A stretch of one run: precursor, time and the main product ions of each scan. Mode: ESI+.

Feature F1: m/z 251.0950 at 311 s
107.057:3 107.083:5 108.082:5 112.992:4 115.056:8 119.094:16 121.100:4 122.113:4 123.073:4 123.084:11 128.047:3 128.065:5 129.068:5 132.107:9 135.083:4 135.090:6 135.119:5 149.095:7 149.133:4 151.071:6 152.061:4 159.121:13 162.095:6 170.098:100 174.069:3 175.147:6 178.076:6 179.043:3 180.103:5 193.140:4 195.089:4 195.096:5 207.067:3 210.092:3 216.086:4 233.137:4

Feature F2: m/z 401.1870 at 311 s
109.068:26 111.045:27 111.084:33 121.065:26 123.040:30 123.083:34 140.033:54 146.060:25 160.042:33 181.078:30 181.086:94 183.062:54 183.075:22 184.089:43 189.057:41 193.095:28 195.094:37 197.120:22 199.089:27 237.150:27 246.009:23 255.116:65 255.129:69 255.153:60 257.106:33 269.134:100 270.143:23 302.157:31 313.160:81 313.195:31 318.161:40 320.182:36 327.152:42 384.224:34 393.765:26 401.183:27

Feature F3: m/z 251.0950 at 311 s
67.057:6 78.038:4 79.054:5 91.055:7 92.059:10 105.075:5 121.102:7 123.078:7 125.028:6 125.115:5 127.005:4 130.963:4 131.077:5 142.081:17 145.067:6 145.099:6 149.027:22 151.069:4 152.061:4 154.127:5 159.120:10 161.126:7 166.067:4 167.105:8 170.098:100 173.106:6 176.121:7 178.068:5 180.101:5 181.037:5 186.056:11 193.087:7 193.129:5 195.121:7 209.139:5 212.103:4

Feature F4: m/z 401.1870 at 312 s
93.074:12 112.112:19 148.041:19 149.035:14 164.105:12 165.057:13 181.081:65 183.061:25 193.133:16 195.099:22 197.077:22 207.072:13 208.076:13 216.958:14 237.098:14 255.126:92 255.162:23 269.148:44 269.161:15 269.176:14 302.090:17 302.179:16 313.159:100 313.174:63 313.195:25 313.204:13 314.176:30 319.160:19 320.134:24 320.183:26 341.183:13 361.159:13 365.201:16 366.262:19 384.164:13 401.191:25

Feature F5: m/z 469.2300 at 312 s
100.114:27 112.115:23 114.091:86 114.099:59 210.149:26 211.097:34 212.180:26 214.116:20 217.102:21 220.185:31 223.094:39 228.159:61 229.097:32 241.160:19 242.141:19 251.132:18 265.123:16 268.215:31 268.721:31 270.210:19 279.123:19 321.178:18 324.755:100 325.266:17 328.160:16 329.176:24 337.107:18 349.219:21 353.178:19 365.190:22 381.201:24 395.659:17 409.217:20 411.195:25 411.223:23 439.380:23

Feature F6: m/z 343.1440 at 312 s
67.059:17 113.031:12 116.059:11 121.060:15 123.043:18 128.062:11 131.083:11 148.050:17 151.043:9 152.118:13 165.055:10 170.045:8 173.066:8 176.958:20 176.978:9 177.136:17 181.057:9 181.086:26 181.125:8 183.069:10 184.120:8 188.965:9 204.982:100 204.996:34 205.087:9 207.059:11 220.956:20 221.130:9 244.141:10 246.233:14 255.127:38 262.152:16 271.148:10 285.147:9 303.210:13 307.172:10

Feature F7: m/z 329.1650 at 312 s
95.036:6 95.045:14 107.065:8 121.068:6 138.070:26 139.074:25 140.020:8 148.076:7 149.091:8 160.067:8 165.054:9 165.112:7 166.125:14 166.939:7 171.120:10 181.089:33 183.065:83 183.076:16 188.025:6 197.117:100 198.124:9 200.137:7 206.155:7 213.105:7 217.076:9 224.016:7 231.092:7 232.115:7 233.074:10 235.093:8 248.107:7 248.164:8 266.130:9 271.157:6 289.129:7 289.149:8

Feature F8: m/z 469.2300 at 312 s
93.075:31 100.113:37 112.111:54 114.089:65 114.093:100 123.045:48 127.035:29 149.023:64 168.047:28 179.108:29 181.082:45 181.096:61 196.168:30 207.068:51 209.077:31 210.140:29 211.097:46 219.079:32 228.156:71 237.118:28 253.145:33 268.227:41 299.162:33 300.192:32 322.252:30 323.243:50 324.756:66 337.170:36 381.180:39 381.198:46 398.172:35 411.220:51 411.251:47 428.181:28 451.206:28 452.243:27

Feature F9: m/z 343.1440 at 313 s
79.055:12 121.068:22 123.042:15 135.117:11 138.069:12 143.085:15 146.111:11 149.019:16 158.975:14 171.031:15 174.109:26 177.088:17 179.084:23 181.080:23 184.066:12 185.136:15 191.109:13 199.153:16 204.985:100 205.990:18 207.061:18 215.043:13 215.185:23 220.954:30 222.103:14 226.187:13 244.135:19 255.127:42 261.156:28 262.142:47 271.169:24 285.141:17 298.183:12 325.234:13 326.142:18 329.155:17

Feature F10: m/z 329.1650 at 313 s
105.073:6 112.118:5 113.116:5 121.066:9 123.044:23 123.088:5 125.022:7 131.090:12 137.058:9 138.067:6 139.075:20 147.120:12 149.115:6 152.079:5 163.046:5 165.051:10 181.084:30 183.065:100 187.119:6 197.116:100 204.984:14 205.987:15 206.047:8 206.127:6 206.155:8 211.105:8 232.116:7 232.850:8 270.133:8 288.085:10 289.116:6 289.126:6 289.149:7 299.143:5 301.111:6 324.039:5

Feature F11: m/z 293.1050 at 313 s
79.061:14 91.059:18 108.093:13 109.070:25 113.060:14 117.073:32 120.037:20 121.064:15 123.053:14 123.083:26 125.057:17 128.049:19 132.044:25 133.042:18 135.080:15 137.099:14 139.005:13 143.084:17 145.102:28 146.033:20 147.116:13 149.025:47 161.133:13 167.019:15 176.130:20 193.144:28 195.098:16 210.999:100 211.142:15 211.149:13 212.113:48 235.095:36 235.106:36 235.135:14 275.124:16 275.225:29

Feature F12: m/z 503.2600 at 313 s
114.099:8 137.059:9 181.088:43 183.064:7 195.101:17 195.110:15 198.155:7 207.045:9 213.115:15 226.108:7 239.131:27 253.143:23 255.127:8 255.159:7 282.119:7 293.168:9 293.190:7 295.192:18 298.034:7 311.181:17 313.170:8 325.120:7 325.212:8 331.720:7 335.172:10 357.927:9 370.253:7 371.206:100 372.201:10 375.220:9 385.218:9 421.206:7 443.262:7 457.172:9 462.225:7 473.260:8

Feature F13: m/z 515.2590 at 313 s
121.109:20 123.047:21 123.083:15 181.089:20 193.135:20 195.107:22 203.040:17 207.067:16 209.082:31 227.135:20 239.127:17 248.142:15 253.112:23 253.139:18 253.153:20 256.199:17 267.122:59 269.149:22 305.125:22 322.102:18 323.187:22 325.155:23 325.170:37 326.181:21 358.241:16 366.164:16 379.762:15 383.167:26 383.203:100 384.166:15 397.212:15 413.225:17 427.227:16 457.241:25 485.239:22 497.276:40

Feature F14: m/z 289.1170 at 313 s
93.067:2 97.067:3 107.089:3 110.000:2 112.082:2 131.990:3 138.110:2 145.054:4 147.056:4 153.062:3 160.063:7 160.074:4 161.072:22 162.128:3 171.085:3 171.115:3 173.072:10 174.078:3 174.136:4 190.091:4 191.062:3 192.147:4 207.086:2 207.166:3 211.149:3 213.122:3 232.151:3 232.178:3 243.090:3 243.150:100 244.141:7 244.163:10 245.199:3 271.142:27 271.157:25 272.142:8

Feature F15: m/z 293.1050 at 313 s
91.056:43 107.083:33 107.089:36 109.071:98 109.104:33 121.100:66 123.079:83 123.091:35 123.102:37 133.102:34 134.109:32 135.083:44 139.020:60 144.045:44 149.096:74 155.066:39 162.056:57 163.074:51 167.090:47 177.116:96 178.121:32 193.137:32 201.054:41 210.996:73 211.006:37 211.153:44 212.010:43 212.109:77 218.149:34 219.172:41 233.073:33 235.101:100 252.181:75 275.127:35 275.187:37 275.201:46

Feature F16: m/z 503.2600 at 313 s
89.059:10 111.094:11 120.075:17 123.041:21 127.130:15 139.068:10 139.081:12 157.054:10 165.090:24 181.086:31 182.088:16 195.101:44 209.112:16 211.142:16 221.130:11 229.056:13 239.127:54 253.139:23 253.151:24 254.135:13 255.161:12 295.185:12 311.186:52 313.157:32 320.150:10 355.213:18 356.715:11 371.204:100 371.224:31 372.214:18 392.216:16 423.044:14 430.224:11 486.181:17 486.282:14 503.255:18

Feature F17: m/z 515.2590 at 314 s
107.091:19 119.086:16 123.047:26 181.093:19 181.154:20 198.093:17 207.066:23 207.159:27 211.094:20 235.098:18 237.150:28 253.147:23 267.123:26 269.134:22 283.184:17 295.196:23 311.187:28 323.174:23 325.158:40 325.170:79 336.153:17 349.244:18 357.184:23 367.223:20 383.196:100 383.220:43 384.216:59 396.175:16 398.273:18 423.207:17 427.222:29 427.266:25 427.287:40 452.098:20 455.242:16 455.265:46

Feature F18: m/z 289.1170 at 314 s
79.056:3 81.066:6 107.051:4 118.072:4 120.042:4 125.075:5 137.015:3 140.075:3 145.099:3 147.013:3 147.046:4 156.066:5 160.059:3 160.068:5 161.073:14 163.140:3 164.157:4 165.116:3 167.038:3 173.072:34 173.104:3 185.130:3 187.084:4 187.095:5 190.168:3 200.147:6 201.101:4 207.084:4 207.130:3 207.157:3 208.135:3 243.151:100 244.153:6 271.146:56 272.117:3 272.144:10

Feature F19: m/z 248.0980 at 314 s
83.086:3 93.035:2 102.035:3 121.030:8 130.029:45 131.034:3 148.040:42 149.023:100 150.028:6

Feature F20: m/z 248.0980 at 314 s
83.086:2 93.034:3 102.037:2 121.028:10 121.035:3 130.029:42 148.040:37 149.024:100 150.027:5

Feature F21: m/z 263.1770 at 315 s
67.061:2 99.056:82 99.062:19 100.061:6 100.122:2 108.080:3 111.073:2 119.086:2 122.090:2 125.982:2 129.073:4 135.082:4 136.114:2 143.085:2 146.093:3 146.103:2 147.117:2 148.115:4 149.019:4 149.027:5 155.117:4 160.123:4 162.093:5 162.130:2 163.132:3 164.107:24 164.123:3 166.115:3 167.055:3 181.135:100 182.082:23 182.139:19 204.100:3 205.047:4 214.019:2 214.106:4

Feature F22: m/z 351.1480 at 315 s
109.099:4 111.087:6 112.110:16 112.118:12 122.076:3 123.040:15 123.079:18 123.088:6 126.054:4 133.102:3 137.059:6 153.056:3 165.054:4 165.105:8 179.106:3 181.084:5 183.108:8 193.092:4 193.109:3 194.125:5 209.084:4 213.080:4 219.103:4 223.095:14 223.110:3 247.127:4 249.104:5 252.113:4 253.112:4 263.164:4 265.039:5 269.196:4 289.187:4 293.084:13 293.137:100 294.144:10

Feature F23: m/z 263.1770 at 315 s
84.047:2 98.096:4 99.028:2 99.055:78 131.080:2 134.102:2 136.090:3 136.112:2 137.122:5 146.097:3 147.087:4 148.110:3 148.117:11 149.025:6 150.034:3 156.091:2 159.117:3 164.103:8 164.110:14 164.127:3 165.111:3 167.059:5 181.135:100 182.084:14 182.134:4 182.145:3 203.153:6 205.050:2 205.122:2 206.060:2 220.114:2

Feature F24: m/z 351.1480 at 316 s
111.047:3 112.111:13 112.117:6 123.042:6 123.052:3 123.081:12 137.101:3 143.086:2 147.123:3 149.025:4 149.058:2 153.053:2 159.119:2 163.071:2 165.051:3 183.104:4 183.113:2 189.131:3 197.084:3 198.092:3 200.019:6 223.097:10 234.125:2 235.098:3 237.117:3 251.128:2 253.106:8 259.171:3 265.147:5 277.144:6 289.275:4 293.137:100 294.139:16 316.238:2 333.213:2 351.147:3

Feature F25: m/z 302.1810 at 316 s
93.068:2 105.069:4 107.076:3 107.084:3 120.085:2 121.091:24 121.102:5 122.094:14 123.082:100 124.084:2 124.092:4 133.104:3 134.101:2 146.102:4 146.114:4 147.090:2 148.113:4 160.112:4 163.112:23 164.109:67 165.109:6 172.111:3 173.120:2 178.060:3 186.137:2 188.146:4 197.091:3 214.108:3 221.128:4 226.160:51 227.163:5 242.190:2 266.194:8 267.198:5 284.199:3 285.202:2

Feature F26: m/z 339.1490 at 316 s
97.072:28 109.066:39 109.071:39 111.077:37 111.089:84 112.113:59 123.078:28 129.076:57 133.104:36 137.065:61 137.093:35 147.112:44 159.125:58 163.084:35 179.087:31 181.091:50 183.147:31 189.069:40 193.084:38 195.099:28 207.098:100 209.087:57 211.100:31 223.098:48 225.075:30 235.107:27 240.065:29 251.160:27 253.105:44 257.098:30 258.046:29 268.236:36 279.155:48 280.163:65 281.133:38 321.175:66

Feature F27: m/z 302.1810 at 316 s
94.080:5 105.080:3 107.083:2 119.086:8 120.083:2 121.090:18 121.105:5 122.095:16 122.105:4 123.082:100 124.086:4 124.092:3 126.132:4 133.102:5 145.104:9 159.107:6 160.111:4 162.129:3 163.114:36 164.107:65 164.114:23 165.112:5 176.113:3 185.102:2 186.132:4 188.142:2 221.137:3 226.160:60 227.167:7 242.165:2 242.188:4 266.189:8 266.201:9 267.201:4 284.192:3 284.207:4

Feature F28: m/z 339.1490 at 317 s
77.039:26 95.063:28 100.110:30 112.118:23 119.087:23 121.098:29 121.107:24 123.036:28 126.129:35 133.051:35 149.023:29 153.090:24 162.065:24 163.085:45 165.062:24 174.098:29 175.059:31 179.052:26 183.106:24 184.060:24 203.116:31 207.102:100 209.080:54 221.084:24 223.096:41 251.130:43 257.156:25 267.129:26 279.117:49 280.162:40 281.168:23 293.174:36 294.184:24 298.142:28 311.178:24 321.174:36

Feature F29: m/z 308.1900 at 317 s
136.078:2 178.125:2 179.132:4 262.218:12 290.212:100 291.217:13

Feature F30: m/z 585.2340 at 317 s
111.089:5 122.101:6 223.105:5 281.109:9 437.236:100 438.233:12 456.312:5 567.278:5 568.347:8

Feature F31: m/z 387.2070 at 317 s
81.034:9 123.041:14 123.080:7 123.086:7 139.072:28 151.115:9 153.092:12 165.125:7 171.028:9 181.082:24 181.090:16 182.160:7 183.059:35 183.068:31 195.096:11 197.116:80 198.121:9 241.091:7 255.123:44 255.153:91 255.163:100 256.166:9 269.166:13 269.179:21 270.178:9 271.156:7 288.159:10 311.176:7 311.202:11 326.291:7 327.207:9 327.225:14 342.247:7 347.151:10 356.216:7 357.188:9

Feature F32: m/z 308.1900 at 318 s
136.075:3 179.133:3 262.219:14 263.221:2 290.211:100 291.215:13

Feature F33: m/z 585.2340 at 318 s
125.058:10 137.069:22 149.021:16 152.040:11 155.080:14 165.163:16 175.079:10 179.150:11 258.066:18 265.110:12 319.119:15 339.171:14 343.189:11 359.915:15 383.200:12 392.111:13 397.134:13 397.175:12 407.752:15 412.220:16 419.239:9 427.165:14 427.951:10 434.160:10 437.237:100 438.237:19 454.311:9 455.195:12 455.239:31 498.291:12 550.330:14 567.248:13 567.314:12 567.353:9 577.846:13 579.600:9

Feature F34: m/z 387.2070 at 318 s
93.073:17 95.048:24 102.062:16 112.113:26 121.068:15 123.045:15 123.080:11 127.075:11 139.072:14 142.103:12 169.095:17 180.082:11 181.082:78 181.091:19 182.086:11 183.063:47 183.073:44 195.101:28 195.110:11 197.075:23 197.110:57 197.122:58 222.143:12 255.117:78 255.134:38 255.152:100 255.163:39 269.177:25 270.184:15 282.180:15 305.191:13 324.197:11 329.193:15 347.155:16 370.245:14 387.206:41

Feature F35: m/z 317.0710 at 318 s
82.067:9 91.059:7 98.060:9 107.082:8 111.083:9 124.046:8 131.061:9 137.074:9 149.023:20 160.087:8 163.146:9 165.055:9 167.088:11 167.095:14 174.049:11 177.029:9 189.017:20 190.127:8 191.096:13 207.144:11 224.110:10 226.086:11 235.074:19 236.127:9 236.166:21 238.217:100 238.229:29 255.066:9 256.229:39 258.190:8 260.207:11 276.154:9 277.144:9 279.181:15 282.194:8 290.084:9

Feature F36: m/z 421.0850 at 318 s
149.024:27 171.006:12 207.066:50 208.068:4 215.094:2 229.048:100 230.051:6 265.106:8 317.063:2

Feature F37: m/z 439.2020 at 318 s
87.041:2 99.009:25 99.017:3 112.112:5 114.093:4 123.087:3 139.040:2 149.025:13 157.051:100 158.052:5 158.061:3 172.134:3 179.101:3 181.082:3 191.072:2 193.126:3 207.064:5 209.081:6 223.087:3 227.177:2 249.112:3 251.130:2 265.141:2 267.110:4 267.123:5 307.142:2 307.157:7 322.244:2 325.170:2 351.182:4 351.210:3 351.229:3 379.210:5 381.190:6 421.207:2 422.296:4

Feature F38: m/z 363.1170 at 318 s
97.068:11 112.111:9 113.067:17 114.097:17 115.058:10 123.082:10 148.054:13 149.026:25 149.034:18 157.080:49 157.088:15 159.115:9 161.068:12 163.081:13 170.120:14 171.007:18 195.077:12 219.120:10 235.098:11 246.157:22 247.049:26 247.060:21 263.143:12 275.125:9 275.159:31 305.104:47 305.138:100 306.142:11 317.164:11 318.244:12 323.153:17 331.141:11 345.173:20 345.255:16 346.171:9 346.243:12

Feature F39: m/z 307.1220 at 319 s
81.068:13 108.045:14 109.068:21 117.081:9 121.066:11 121.101:11 122.065:13 123.090:10 131.087:11 139.009:13 145.104:17 149.028:52 149.094:9 150.028:18 151.077:23 158.101:11 171.122:12 196.092:10 204.990:12 205.085:11 207.066:10 209.053:15 218.092:10 219.136:30 220.136:16 225.034:12 236.214:9 248.168:13 249.104:9 249.121:13 261.149:13 262.218:9 289.139:15 290.141:25 290.211:100 290.231:24

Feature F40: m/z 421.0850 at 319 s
112.114:2 149.024:28 171.004:8 171.013:5 207.066:47 208.068:4 215.091:2 229.048:100 230.049:5 230.059:3 265.108:9 317.070:3

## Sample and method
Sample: run type: blank
Project: CoverCrop RootExudates LCMS/MS DDA
